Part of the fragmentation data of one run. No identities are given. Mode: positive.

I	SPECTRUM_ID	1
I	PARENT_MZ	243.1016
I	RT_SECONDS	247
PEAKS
> 81.0724:9
> 95.0886:8
> 103.0564:10
> 117.0688:14
> 118.0687:8
> 159.0418:14
> 161.0635:7
> 168.0540:7
> 171.0782:7
> 177.0474:11
> 189.0540:45
> 190.0559:18
> 201.0243:8
> 201.0613:20
> 215.0294:12
> 220.9824:8
> 232.9281:10
> 243.1037:100

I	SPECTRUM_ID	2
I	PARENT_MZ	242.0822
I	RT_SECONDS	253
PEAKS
> 88.0765:1
> 131.0501:2
> 134.0594:3
> 158.9240:1
> 167.0727:3
> 168.0859:2
> 183.0771:2
> 189.0559:5
> 196.0765:3
> 200.0689:8
> 203.0196:1
> 215.0761:3
> 219.0671:1
> 221.9606:1
> 227.0591:15
> 233.0807:1
> 236.0838:1
> 242.0807:100

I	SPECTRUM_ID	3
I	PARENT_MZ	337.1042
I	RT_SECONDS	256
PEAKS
> 117.0673:6
> 149.1315:8
> 161.1243:5
> 201.1678:11
> 219.1644:5
> 237.0248:6
> 273.0822:6
> 282.0992:7
> 284.0367:6
> 294.9153:15
> 295.9266:6
> 306.9233:6
> 307.1000:6
> 313.9299:6
> 314.0124:7
> 328.1227:6
> 332.0555:8
> 337.1018:100

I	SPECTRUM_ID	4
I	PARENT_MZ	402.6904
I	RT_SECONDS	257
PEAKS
> 130.0659:14
> 131.0681:3
> 139.0090:2
> 158.9725:2
> 196.9693:2
> 276.1166:2
> 298.1071:2
> 322.0941:2
> 327.1317:2
> 338.1635:2
> 341.8516:2
> 360.1802:2
> 367.1816:2
> 381.1991:2
> 388.6871:2
> 389.1882:2
> 395.1407:2
> 402.6897:100

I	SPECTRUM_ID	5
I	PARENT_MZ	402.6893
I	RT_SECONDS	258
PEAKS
> 130.0661:23
> 145.0341:14
> 217.0463:13
> 227.9412:12
> 255.1108:16
> 282.0615:14
> 313.9098:12
> 317.0921:12
> 318.2065:12
> 323.6624:12
> 335.0113:12
> 339.1628:15
> 353.1808:12
> 373.1404:14
> 378.8898:13
> 383.1043:14
> 384.1164:12
> 402.6867:100

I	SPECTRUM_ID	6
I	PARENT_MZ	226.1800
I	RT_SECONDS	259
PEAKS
> 112.1213:32
> 145.0689:22
> 147.0384:24
> 159.0431:43
> 167.1827:29
> 174.9948:36
> 175.0387:72
> 180.1725:40
> 184.9688:100
> 185.9650:25
> 186.0723:31
> 187.0367:72
> 194.9430:28
> 200.1911:23
> 202.9759:54
> 207.9865:44
> 211.0739:28
> 222.0370:43

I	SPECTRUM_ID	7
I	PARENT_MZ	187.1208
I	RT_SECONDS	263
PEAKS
> 85.1020:11
> 86.1053:11
> 113.1302:4
> 118.0644:7
> 131.0686:6
> 135.9479:5
> 144.0250:5
> 158.1026:4
> 159.0499:6
> 163.0018:7
> 163.0479:6
> 163.9420:6
> 168.0826:6
> 169.0878:10
> 181.9329:7
> 185.0420:4
> 185.0893:7
> 187.1200:100

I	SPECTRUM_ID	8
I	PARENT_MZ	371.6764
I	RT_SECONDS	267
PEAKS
> 196.1120:2
> 207.0620:2
> 213.0572:2
> 230.0946:1
> 285.1407:2
> 298.1548:2
> 320.1529:2
> 323.8383:1
> 326.6648:2
> 328.1562:3
> 328.6528:1
> 340.6556:3
> 341.1646:3
> 349.6623:10
> 350.1684:6
> 362.6677:2
> 363.1790:1
> 371.6756:100

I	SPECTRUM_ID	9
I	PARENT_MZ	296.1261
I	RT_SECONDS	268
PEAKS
> 99.0822:26
> 109.0921:25
> 121.1057:21
> 147.1219:21
> 151.1161:26
> 164.0318:19
> 167.0338:20
> 189.1162:35
> 198.0633:19
> 203.1472:20
> 253.0323:21
> 264.0515:20
> 277.2133:41
> 282.0867:23
> 282.9608:20
> 283.9863:20
> 288.1664:21
> 296.1229:100

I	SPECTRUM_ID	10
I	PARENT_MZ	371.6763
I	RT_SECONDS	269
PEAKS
> 191.0901:2
> 239.1098:3
> 264.1107:2
> 280.1273:2
> 326.6624:5
> 327.1660:3
> 327.6501:12
> 328.1502:2
> 335.6838:3
> 340.6620:10
> 341.1394:3
> 342.0779:3
> 349.6662:9
> 350.1645:7
> 353.6643:4
> 357.6730:4
> 362.6730:6
> 371.6793:100

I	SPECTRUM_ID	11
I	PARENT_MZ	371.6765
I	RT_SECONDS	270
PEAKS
> 145.0297:13
> 177.0517:22
> 242.0446:13
> 285.0398:13
> 286.0813:13
> 306.1418:13
> 315.0873:16
> 326.6701:18
> 327.0553:16
> 335.6679:20
> 343.0819:100
> 344.0687:15
> 349.6649:27
> 351.1725:14
> 357.1144:21
> 358.0992:14
> 359.0795:21
> 371.6766:71

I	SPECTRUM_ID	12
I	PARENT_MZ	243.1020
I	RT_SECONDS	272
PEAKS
> 116.0005:11
> 117.0668:10
> 131.0487:20
> 153.0717:14
> 155.0864:12
> 175.0271:12
> 175.0388:15
> 187.0411:28
> 189.0569:100
> 201.0770:11
> 203.0324:11
> 203.0734:14
> 208.1623:11
> 211.0711:10
> 214.0056:11
> 219.0769:32
> 234.9524:10
> 241.0965:14

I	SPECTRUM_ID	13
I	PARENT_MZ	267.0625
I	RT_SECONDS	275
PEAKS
> 81.0693:7
> 115.0715:5
> 125.0757:7
> 125.0946:6
> 152.9482:7
> 163.9055:4
> 179.0211:6
> 225.1053:5
> 245.0914:6
> 247.0575:5
> 247.1715:6
> 251.1993:3
> 264.9149:6
> 267.0604:100

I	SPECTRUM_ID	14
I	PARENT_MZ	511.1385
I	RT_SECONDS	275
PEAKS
> 178.9597:3
> 227.0720:3
> 245.0749:5
> 246.0860:3
> 265.0840:10
> 265.1100:3
> 267.0634:100
> 268.0648:14
> 269.0709:3
> 281.0786:3
> 285.0278:5
> 285.0745:34
> 286.0733:6
> 370.8876:4
> 395.0955:3
> 396.1139:3
> 402.0157:3
> 509.2310:4

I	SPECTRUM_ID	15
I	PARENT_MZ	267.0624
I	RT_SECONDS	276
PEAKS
> 81.0783:8
> 179.1175:6
> 186.9415:5
> 198.9630:6
> 199.1154:6
> 206.0488:9
> 219.0727:6
> 219.0845:6
> 230.0921:5
> 239.9410:5
> 244.0825:5
> 246.0138:6
> 248.2057:8
> 249.2126:8
> 251.1887:6
> 258.1179:6
> 260.9322:8
> 267.0650:100

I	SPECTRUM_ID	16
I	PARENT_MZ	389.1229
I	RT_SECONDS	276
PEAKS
> 158.0673:7
> 199.1117:8
> 243.1478:8
> 262.0620:13
> 278.9823:9
> 283.1188:8
> 295.1324:7
> 304.0666:8
> 313.0692:8
> 315.0443:7
> 333.1122:9
> 348.9104:9
> 359.0776:70
> 360.0753:11
> 374.0970:11
> 378.6771:7
> 387.2314:8
> 389.1202:100

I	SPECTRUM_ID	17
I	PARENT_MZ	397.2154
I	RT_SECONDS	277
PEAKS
> 141.0720:5
> 155.0850:15
> 157.0654:5
> 158.0660:4
> 173.0951:19
> 184.0859:6
> 197.0935:14
> 199.1109:11
> 203.0808:6
> 207.0810:5
> 219.0827:5
> 223.1097:5
> 233.1057:5
> 237.1210:6
> 265.1553:9
> 303.1379:100
> 304.1404:26
> 397.2151:23

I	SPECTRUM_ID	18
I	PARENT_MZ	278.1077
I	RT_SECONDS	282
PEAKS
> 115.0620:12
> 121.0301:14
> 133.0260:8
> 152.9539:10
> 163.0688:9
> 166.0498:100
> 175.0425:16
> 180.9414:9
> 202.0835:12
> 216.9721:12
> 221.0916:12
> 226.0152:11
> 235.0312:13
> 245.1133:9
> 254.9509:13
> 256.0378:9
> 270.2147:16
> 278.1071:40

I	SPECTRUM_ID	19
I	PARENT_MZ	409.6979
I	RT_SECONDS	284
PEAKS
> 130.0648:13
> 147.0453:1
> 170.0611:1
> 219.0685:1
> 226.0891:1
> 229.0874:2
> 262.1145:1
> 283.1448:1
> 324.6684:1
> 331.6677:1
> 338.1182:1
> 338.1672:1
> 345.1716:3
> 372.6802:1
> 374.1864:1
> 395.6974:2
> 400.6976:1
> 409.6978:100

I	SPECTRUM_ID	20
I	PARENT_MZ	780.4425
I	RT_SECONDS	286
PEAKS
> 125.0715:12
> 163.0647:7
> 200.1038:10
> 213.0923:7
> 231.0996:7
> 256.1436:29
> 271.1401:13
> 284.1402:20
> 285.1355:10
> 397.2231:17
> 413.1964:7
> 420.3891:9
> 496.3086:8
> 525.2906:8
> 596.3072:10
> 647.8005:8
> 668.3499:9
> 780.4446:100

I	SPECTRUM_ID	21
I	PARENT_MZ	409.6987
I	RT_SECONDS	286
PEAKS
> 123.0832:9
> 130.0641:9
> 155.9758:9
> 183.0926:10
> 189.0940:10
> 249.1364:13
> 259.0603:9
> 284.2098:12
> 287.0510:10
> 305.0735:17
> 310.0701:9
> 333.0579:12
> 336.8814:9
> 338.6696:12
> 345.1635:10
> 363.1020:10
> 372.1729:9
> 409.6948:100

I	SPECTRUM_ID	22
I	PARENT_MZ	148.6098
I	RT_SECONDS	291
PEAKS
> 92.0536:57
> 95.0504:100
> 97.0032:43
> 102.0124:45
> 111.9212:34
> 118.0672:39
> 119.0584:52
> 121.0410:61
> 122.0217:80
> 130.0056:52
> 132.0044:52
> 132.0650:36
> 147.0865:48

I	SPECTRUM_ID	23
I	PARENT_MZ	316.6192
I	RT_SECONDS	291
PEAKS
> 149.0576:10
> 161.0595:4
> 187.1161:5
> 212.0795:9
> 221.0922:4
> 229.0894:4
> 238.0861:4
> 243.0575:4
> 257.2160:4
> 260.1024:4
> 269.0970:4
> 273.0886:14
> 282.0938:100
> 283.0934:8
> 291.1029:7
> 294.1051:26
> 303.0993:4
> 305.1023:5

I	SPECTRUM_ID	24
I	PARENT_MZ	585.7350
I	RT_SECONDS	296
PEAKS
> 130.0649:31
> 211.2469:12
> 247.0910:9
> 322.0785:10
> 325.0923:10
> 335.9069:9
> 340.1097:42
> 341.0475:9
> 341.1191:9
> 485.1485:9
> 493.1798:18
> 497.8081:8
> 499.5120:9
> 514.2162:10
> 516.8035:10
> 536.7469:9
> 541.7312:8
> 585.7339:100

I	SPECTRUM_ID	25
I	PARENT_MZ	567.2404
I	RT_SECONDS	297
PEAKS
> 205.0616:3
> 222.9061:3
> 234.1607:3
> 265.0744:3
> 274.1169:3
> 337.1076:3
> 338.0969:3
> 360.8716:3
> 375.1211:5
> 402.3843:3
> 450.7975:3
> 451.1472:6
> 452.1660:100
> 453.1255:4
> 453.1678:31
> 454.1719:8
> 532.4133:3
> 567.2366:63

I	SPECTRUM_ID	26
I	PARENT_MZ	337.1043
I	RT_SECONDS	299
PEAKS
> 147.0900:4
> 187.0669:5
> 195.0589:6
> 243.8627:4
> 264.0693:5
> 281.1555:4
> 294.0490:4
> 294.9168:6
> 299.9110:4
> 301.9186:5
> 304.1817:4
> 305.1427:5
> 308.8784:4
> 312.9300:11
> 313.9808:4
> 330.9016:4
> 332.8893:5
> 337.1037:100

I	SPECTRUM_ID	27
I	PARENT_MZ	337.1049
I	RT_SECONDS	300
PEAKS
> 177.0487:3
> 193.0793:3
> 199.1405:5
> 249.9019:4
> 252.8232:4
> 269.9135:5
> 276.9030:4
> 288.8967:4
> 291.8693:4
> 294.0757:4
> 294.9200:10
> 308.9037:5
> 309.1354:4
> 312.9276:9
> 317.1241:7
> 327.1516:4
> 335.1588:8
> 337.1014:100

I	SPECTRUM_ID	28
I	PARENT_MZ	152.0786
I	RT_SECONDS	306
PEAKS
> 101.0296:16
> 104.9979:9
> 109.0462:22
> 117.0315:21
> 120.0574:25
> 123.0403:17
> 124.0528:26
> 127.0137:13
> 128.0198:18
> 129.0611:100
> 138.0315:19
> 139.0217:19
> 139.9755:11
> 143.9908:9
> 149.8572:10
> 149.9167:9
> 150.0781:33
> 152.0774:63

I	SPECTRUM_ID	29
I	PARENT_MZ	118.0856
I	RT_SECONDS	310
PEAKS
> 113.9635:4
> 118.0861:100

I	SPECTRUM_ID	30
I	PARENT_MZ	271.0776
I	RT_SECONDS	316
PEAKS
> 111.8604:21
> 178.9941:22
> 197.0091:22
> 203.0280:23
> 210.0163:27
> 211.9817:21
> 219.0417:22
> 223.0353:22
> 227.0324:41
> 233.0417:33
> 242.0425:45
> 251.0406:100
> 251.0949:26
> 252.0610:59
> 257.0663:57
> 268.0620:25
> 269.0815:38
> 271.0737:26

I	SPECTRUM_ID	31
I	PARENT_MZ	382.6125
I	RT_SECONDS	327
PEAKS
> 175.0383:8
> 183.0810:4
> 187.0394:4
> 229.0854:16
> 248.0586:9
> 257.0661:25
> 266.0705:65
> 267.0733:4
> 275.0740:29
> 285.0435:7
> 303.0543:18
> 304.0598:4
> 321.0619:4
> 362.1022:14
> 371.1051:100
> 372.1061:10
> 380.1096:36
> 381.1089:4

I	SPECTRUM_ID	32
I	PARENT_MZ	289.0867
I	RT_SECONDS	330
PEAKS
> 155.0863:5
> 161.0348:3
> 175.0390:9
> 187.0401:5
> 211.0751:5
> 229.0865:21
> 248.0571:5
> 251.0667:15
> 257.0643:19
> 266.0709:77
> 267.0721:6
> 269.0799:5
> 275.0755:100
> 276.0762:5
> 278.0797:6
> 284.0804:4
> 285.0423:4
> 287.0871:6

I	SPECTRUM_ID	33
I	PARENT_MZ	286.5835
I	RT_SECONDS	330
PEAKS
> 159.0419:4
> 161.0368:4
> 165.0700:3
> 168.0583:4
> 175.0403:11
> 211.0751:5
> 229.0563:3
> 229.0867:28
> 248.0573:6
> 257.0648:24
> 257.2223:4
> 266.0709:92
> 273.0724:10
> 274.0763:4
> 275.0748:100
> 278.0846:3
> 284.0844:5
> 285.0421:4

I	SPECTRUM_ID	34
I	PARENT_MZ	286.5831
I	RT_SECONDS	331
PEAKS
> 152.0323:3
> 155.0857:8
> 175.0400:13
> 185.0595:4
> 187.0346:3
> 211.0761:3
> 213.0560:7
> 221.0376:3
> 227.0751:4
> 229.0842:19
> 248.0622:4
> 257.0663:27
> 265.0463:3
> 266.0697:89
> 273.0733:10
> 275.0752:100
> 278.0829:4
> 285.0476:9

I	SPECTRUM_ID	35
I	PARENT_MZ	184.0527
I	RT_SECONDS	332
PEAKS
> 84.9584:6
> 97.9701:7
> 111.1172:6
> 141.0670:10
> 142.8972:7
> 152.0313:12
> 155.0829:6
> 159.9688:13
> 161.0117:13
> 161.0343:40
> 162.0349:13
> 170.0169:6
> 170.0426:100
> 172.0309:8
> 173.0446:8
> 179.0461:50
> 182.0551:14
> 184.0528:8

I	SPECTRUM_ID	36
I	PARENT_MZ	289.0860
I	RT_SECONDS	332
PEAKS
> 161.0386:9
> 168.0515:5
> 175.0368:10
> 187.0405:6
> 187.0799:8
> 211.0723:7
> 219.0386:6
> 229.0865:32
> 251.0669:15
> 257.0627:29
> 266.0718:97
> 268.0668:6
> 269.0746:7
> 275.0758:100
> 276.0782:5
> 278.0735:7
> 285.0487:7
> 287.0995:8

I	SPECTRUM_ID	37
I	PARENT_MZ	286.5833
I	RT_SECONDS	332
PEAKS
> 175.0391:7
> 196.1099:12
> 207.0358:7
> 211.0754:10
> 229.0867:50
> 230.0880:9
> 257.0665:26
> 257.2003:7
> 262.9348:10
> 266.0696:100
> 266.1091:11
> 266.2432:7
> 266.2857:12
> 270.0985:7
> 273.0716:10
> 275.0755:84
> 278.0821:12
> 285.0439:13

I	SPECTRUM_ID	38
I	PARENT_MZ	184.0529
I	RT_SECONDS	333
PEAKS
> 97.9690:25
> 125.0256:13
> 131.9771:14
> 141.9652:20
> 142.9821:15
> 148.0437:13
> 152.0282:45
> 156.0520:22
> 159.9699:29
> 161.0370:100
> 167.0213:14
> 167.0814:13
> 170.0405:95
> 173.0501:21
> 174.9695:20
> 177.9750:17
> 178.9070:18
> 179.0439:50

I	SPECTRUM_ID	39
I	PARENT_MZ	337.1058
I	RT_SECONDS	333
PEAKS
> 95.0466:7
> 98.9767:13
> 111.0442:8
> 140.0045:8
> 141.0216:7
> 153.0099:16
> 158.0132:21
> 176.0229:18
> 214.0900:8
> 220.0687:7
> 229.0921:14
> 234.0924:12
> 243.1002:7
> 247.1102:15
> 257.0860:7
> 265.1516:10
> 266.1072:8
> 337.1065:100

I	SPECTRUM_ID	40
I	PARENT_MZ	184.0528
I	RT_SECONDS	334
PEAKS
> 131.9734:7
> 134.0147:8
> 141.0425:9
> 141.9210:8
> 141.9584:21
> 143.0282:10
> 152.0312:30
> 152.0633:9
> 153.0167:7
> 155.0862:13
> 156.9665:7
> 159.9704:48
> 161.0355:76
> 170.0412:100
> 170.1888:10
> 171.0450:9
> 179.0446:61
> 180.2331:10

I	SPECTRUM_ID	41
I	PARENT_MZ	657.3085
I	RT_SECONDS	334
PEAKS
> 81.0365:1
> 219.2448:1
> 227.0892:4
> 227.1324:2
> 229.0857:3
> 245.1366:3
> 246.1372:2
> 267.1166:3
> 297.1471:1
> 300.0870:2
> 337.1428:1
> 396.1735:2
> 413.1792:18
> 414.1750:3
> 453.2075:8
> 536.0189:1
> 607.4876:1
> 657.3108:100

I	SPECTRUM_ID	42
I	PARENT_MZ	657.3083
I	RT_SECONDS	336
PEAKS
> 187.0976:3
> 227.0877:2
> 228.0944:3
> 229.0857:3
> 245.1425:5
> 337.1100:2
> 372.1186:2
> 394.0839:2
> 413.1766:15
> 414.1820:4
> 436.1307:2
> 453.2086:10
> 454.2041:3
> 491.8570:2
> 494.0098:2
> 538.4181:2
> 654.8251:2
> 657.3130:100

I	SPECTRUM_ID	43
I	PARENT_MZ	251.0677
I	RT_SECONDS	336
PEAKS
> 119.0865:7
> 148.1006:8
> 163.1102:5
> 167.0511:10
> 175.9835:8
> 194.9048:8
> 195.0455:4
> 196.0675:6
> 204.0546:10
> 212.2368:5
> 212.9158:6
> 216.9734:6
> 219.0364:12
> 219.0737:12
> 230.7493:14
> 238.0565:9
> 241.0814:6
> 251.0701:100

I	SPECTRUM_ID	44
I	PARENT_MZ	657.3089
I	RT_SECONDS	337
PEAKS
> 169.0481:2
> 187.0306:1
> 187.0939:2
> 226.9311:1
> 227.0860:3
> 227.1313:2
> 229.0819:2
> 246.1363:2
> 338.0984:1
> 354.0481:1
> 413.1783:12
> 414.1777:4
> 415.1900:1
> 433.0905:2
> 451.0817:2
> 453.2112:7
> 454.2143:4
> 657.3119:100

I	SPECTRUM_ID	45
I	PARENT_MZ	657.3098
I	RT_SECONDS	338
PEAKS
> 169.0836:2
> 227.0897:6
> 245.1390:5
> 331.0788:2
> 402.1277:2
> 405.1316:2
> 413.1796:19
> 414.1878:3
> 431.1929:2
> 431.2313:2
> 453.2073:15
> 454.2083:2
> 459.9580:3
> 466.3991:2
> 514.3246:3
> 541.6606:3
> 545.7388:3
> 657.3107:100

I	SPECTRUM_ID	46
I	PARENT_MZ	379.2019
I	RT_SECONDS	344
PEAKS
> 120.0390:6
> 176.1034:5
> 225.1041:21
> 225.1490:5
> 230.0848:5
> 240.1218:17
> 241.0413:4
> 241.1290:4
> 248.1146:4
> 255.0587:4
> 264.0706:4
> 287.7571:3
> 304.1118:4
> 330.1174:3
> 335.2019:5
> 341.0688:4
> 350.1613:12
> 379.2011:100

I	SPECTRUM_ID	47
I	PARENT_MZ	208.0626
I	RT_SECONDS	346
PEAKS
> 125.0994:15
> 125.9874:10
> 129.0136:6
> 143.9921:9
> 151.1568:6
> 153.0660:11
> 157.0234:8
> 176.0408:9
> 182.8195:7
> 185.0466:100
> 194.0515:63
> 195.0204:6
> 197.0543:16
> 199.0548:20
> 200.0462:22
> 205.0133:6
> 206.2475:6
> 208.0637:48

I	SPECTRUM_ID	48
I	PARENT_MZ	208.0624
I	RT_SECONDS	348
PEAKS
> 113.9677:4
> 144.0559:5
> 146.0394:4
> 147.0142:4
> 150.0253:4
> 153.1292:6
> 156.0265:6
> 158.0291:5
> 164.9611:4
> 176.0421:19
> 185.0466:100
> 186.0495:5
> 194.0506:66
> 196.1264:6
> 197.0522:8
> 199.0603:16
> 200.0470:10
> 208.0618:49

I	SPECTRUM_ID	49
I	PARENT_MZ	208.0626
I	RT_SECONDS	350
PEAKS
> 128.9506:23
> 147.0428:7
> 153.0475:9
> 162.0037:9
> 167.0364:11
> 170.0249:13
> 176.0039:7
> 184.0241:10
> 184.0542:7
> 185.0479:79
> 194.0527:100
> 195.0519:13
> 197.0595:7
> 198.0658:11
> 198.9424:9
> 199.0751:8
> 200.0437:14
> 208.0627:66

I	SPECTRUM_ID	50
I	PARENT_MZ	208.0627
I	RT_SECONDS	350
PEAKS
> 84.9614:8
> 125.9841:20
> 136.0461:7
> 153.0597:10
> 153.1279:8
> 167.0342:12
> 184.9676:21
> 185.0469:82
> 185.2264:12
> 194.0493:66
> 194.0945:9
> 196.0438:12
> 197.0560:19
> 198.1377:12
> 199.0558:20
> 200.0464:14
> 204.0169:8
> 208.0638:100

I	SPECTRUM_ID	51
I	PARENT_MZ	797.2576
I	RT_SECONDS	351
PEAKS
> 175.0451:4
> 201.0010:3
> 217.1170:3
> 281.0783:100
> 282.0775:13
> 283.0803:6
> 299.0891:31
> 300.0983:7
> 306.1501:4
> 329.1028:3
> 359.1447:4
> 491.3182:4
> 536.1515:4
> 539.1669:32
> 540.1785:10
> 548.9894:3
> 606.0604:4
> 795.4949:10

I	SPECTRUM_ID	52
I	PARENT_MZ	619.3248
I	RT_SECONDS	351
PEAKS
> 181.0730:3
> 185.1291:3
> 187.0447:2
> 196.1064:2
> 259.1675:8
> 274.9882:3
> 281.0753:9
> 282.0797:4
> 299.0916:5
> 310.1348:2
> 337.1053:2
> 361.1566:2
> 361.2358:100
> 362.2392:15
> 365.1235:2
> 393.1007:2
> 505.2759:2
> 532.7743:3

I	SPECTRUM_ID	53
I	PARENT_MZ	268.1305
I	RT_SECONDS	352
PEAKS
> 83.0840:9
> 128.9891:15
> 168.0834:11
> 175.0247:9
> 178.0504:9
> 179.0732:12
> 196.1109:15
> 198.9195:9
> 226.1120:8
> 229.0998:8
> 239.1561:8
> 240.0745:11
> 243.0733:8
> 249.0500:15
> 251.0542:18
> 252.0305:8
> 258.0821:9
> 268.1333:100

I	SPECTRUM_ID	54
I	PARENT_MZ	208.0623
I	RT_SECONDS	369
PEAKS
> 125.9865:11
> 147.0158:4
> 154.0288:4
> 156.0204:4
> 158.0325:9
> 162.0070:4
> 167.0372:19
> 176.0414:100
> 184.0269:7
> 184.9476:4
> 185.0453:92
> 187.0370:4
> 187.0741:4
> 194.0513:43
> 196.7957:4
> 197.0602:5
> 199.1440:4
> 208.0623:30

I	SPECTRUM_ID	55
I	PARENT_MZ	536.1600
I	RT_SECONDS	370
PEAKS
> 259.0967:16
> 260.0988:2
> 281.0784:100
> 282.0823:10
> 287.0767:1
> 296.0805:3
> 299.0889:30
> 300.0931:3
> 322.1052:3
> 333.0661:1
> 416.1218:5
> 425.1264:2
> 536.1631:3

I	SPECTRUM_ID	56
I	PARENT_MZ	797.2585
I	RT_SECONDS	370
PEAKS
> 259.0940:1
> 281.0008:1
> 281.0786:100
> 282.0818:20
> 299.0889:29
> 300.0905:4
> 322.1051:3
> 416.1208:4
> 425.1231:1
> 536.1631:4
> 536.6620:2
> 537.1628:1
> 539.1688:33
> 540.1697:12

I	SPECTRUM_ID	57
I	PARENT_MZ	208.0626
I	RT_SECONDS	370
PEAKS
> 116.0011:5
> 133.0641:6
> 135.0243:7
> 139.0325:6
> 157.0222:7
> 158.0271:7
> 167.0362:12
> 176.0411:100
> 176.2245:6
> 184.9681:7
> 185.0486:67
> 192.0582:6
> 194.0483:17
> 194.1360:6
> 195.0570:9
> 197.0516:12
> 198.0386:7
> 208.0608:28

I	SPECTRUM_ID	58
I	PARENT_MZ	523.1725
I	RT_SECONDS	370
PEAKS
> 143.1817:2
> 259.0897:3
> 260.1015:2
> 261.1523:3
> 265.0845:100
> 266.0853:16
> 267.0938:4
> 281.0793:21
> 282.0850:2
> 299.0879:5
> 387.1108:2
> 397.1410:2
> 401.1260:2
> 407.1163:2
> 410.1091:3
> 416.1190:3
> 520.2173:2
> 521.1606:3

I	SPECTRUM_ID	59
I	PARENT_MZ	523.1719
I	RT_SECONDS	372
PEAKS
> 95.0836:6
> 262.1562:9
> 265.0824:100
> 266.0861:19
> 267.0972:4
> 272.0593:4
> 275.1631:4
> 281.0746:33
> 282.0759:4
> 296.0875:5
> 299.0865:8
> 335.2620:5
> 392.1131:4
> 416.1074:6
> 485.5553:4
> 489.1904:4
> 507.5124:7
> 523.1712:4

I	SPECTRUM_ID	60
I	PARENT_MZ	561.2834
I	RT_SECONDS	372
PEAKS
> 81.0305:14
> 141.0522:12
> 147.1229:12
> 243.1742:45
> 259.0966:48
> 281.0772:13
> 300.8536:12
> 303.1921:100
> 304.1987:20
> 337.1059:40
> 405.1227:13
> 448.2807:17
> 525.7497:12
> 527.7050:14
> 530.2378:19
> 543.9691:11
> 545.9576:11
> 559.2278:14

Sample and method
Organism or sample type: Citrus sinensis
Acquired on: maXis 4G
Preparation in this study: Ethanol extraction of leaf, budwood and root tissue; LC-MS/MS on a Bruker maXis 4G qTOF; ethanol blanks run on plates.
Disease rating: 1
Genotype: rootstock Sour Orange
Health: Non-Survivor
Material: Budwood
Strain: Parson Brown scion
Extract: ethanol
Setting: orchard grove
Study: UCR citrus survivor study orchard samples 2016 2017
